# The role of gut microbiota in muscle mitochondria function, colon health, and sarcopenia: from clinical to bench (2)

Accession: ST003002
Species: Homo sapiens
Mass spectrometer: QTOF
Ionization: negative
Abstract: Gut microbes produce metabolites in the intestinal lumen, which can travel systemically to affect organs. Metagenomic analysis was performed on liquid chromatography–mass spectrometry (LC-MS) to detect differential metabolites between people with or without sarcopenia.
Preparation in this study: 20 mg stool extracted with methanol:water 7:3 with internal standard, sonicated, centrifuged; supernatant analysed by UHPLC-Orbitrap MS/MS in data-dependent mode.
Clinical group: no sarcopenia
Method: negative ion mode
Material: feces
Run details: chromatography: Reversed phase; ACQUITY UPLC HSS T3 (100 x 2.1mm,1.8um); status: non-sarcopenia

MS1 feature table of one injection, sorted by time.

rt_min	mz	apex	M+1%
0.18	463.895	2.7e2	-
0.19	264.933	2.8e2	-
0.25	379.921	2.5e2	-
0.26	385.937	2.6e2	-
0.33	197.962	3.9e2	-
0.33	327.921	3.0e2	-
0.33	605.885	2.7e2	-
0.45	463.894	3.1e2	-
0.47	379.920	3.6e2	-
0.51	103.977	3.3e2	-
0.53	447.915	3.3e2	-
0.58	299.906	4.4e2	-
0.68	383.027	5.9e2	-
0.68	419.003	5.0e2	-
0.68	161.011	3.7e2	-
0.68	161.093	3.3e2	-
0.69	465.982	1.2e3	-
0.69	671.047	9.5e2	64
0.69	591.044	7.6e2	-
0.69	287.110	7.5e2	-
0.69	451.114	2.9e2	-
0.70	227.101	1.0e3	-
0.70	611.039	9.0e2	-
0.70	702.997	7.7e2	42
0.70	709.016	7.6e2	-
0.70	500.973	6.8e2	-
0.70	769.024	6.8e2	-
0.70	551.031	6.0e2	-
0.70	369.112	5.2e2	-
0.71	342.956	1.2e3	-
0.71	383.004	9.8e2	-
0.71	560.985	8.9e2	-
0.71	642.988	8.8e2	-
0.71	567.004	7.9e2	-
0.71	396.980	6.7e2	-
0.71	981.016	4.0e2	-
0.71	484.967	3.3e2	-
0.72	134.961	1.0e3	-
0.72	380.925	9.9e2	-
0.72	216.919	9.9e2	-
0.72	358.932	9.1e2	-
0.72	424.959	7.4e2	-
0.72	620.995	7.4e2	46
0.72	320.962	4.6e2	-
0.72	336.970	4.1e2	-
0.72	276.930	8.8e2	-
0.72	194.928	7.9e2	-
0.72	355.088	5.9e2	-
0.72	194.989	5.1e2	-
0.72	302.135	3.9e2	-
0.73	336.999	6.0e2	-
0.73	259.021	5.8e2	-
0.73	424.986	5.6e2	-
0.75	96.922	1.1e3	-
0.75	181.965	1.1e3	-
0.75	348.012	9.4e2	-
0.75	379.082	8.5e2	-
0.75	249.014	8.3e2	-
0.75	276.981	8.0e2	-
0.75	955.969	5.3e2	-
0.75	180.976	4.4e2	-
0.75	400.995	2.5e2	-
0.76	194.956	1.2e3	-
0.76	373.065	9.1e2	-
0.76	334.970	8.7e2	-
0.76	260.981	8.1e2	-
0.76	132.991	7.3e2	-
0.76	422.989	7.2e2	-
0.76	139.007	6.1e2	-
0.76	178.021	5.9e2	-
0.76	374.061	5.6e2	-
0.76	126.003	5.4e2	-
0.77	538.993	1.2e3	-
0.77	173.013	1.1e3	-
0.77	340.987	1.1e3	-
0.77	438.963	1.0e3	-
0.77	394.056	8.6e2	-
0.77	168.028	7.3e2	-
0.77	374.991	6.9e2	-
0.77	262.075	5.4e2	-
0.77	246.029	5.2e2	-
0.77	356.961	5.2e2	-
0.77	228.037	4.7e2	-
0.77	440.962	4.5e2	-
0.77	280.978	4.4e2	-
0.77	206.008	1.2e3	-
0.78	418.972	1.2e3	-
0.78	500.974	1.1e3	-
0.78	627.014	9.1e2	-
0.78	469.028	8.3e2	-
0.78	244.067	8.1e2	-
0.78	582.978	6.1e2	-
0.78	154.062	5.9e2	-
0.78	336.968	5.0e2	-
0.78	492.032	4.3e2	-
0.78	326.070	4.0e2	-
0.79	520.065	1.2e3	-
0.79	261.057	4.5e2	-
0.80	214.049	1.2e3	-
0.80	274.060	1.0e3	-
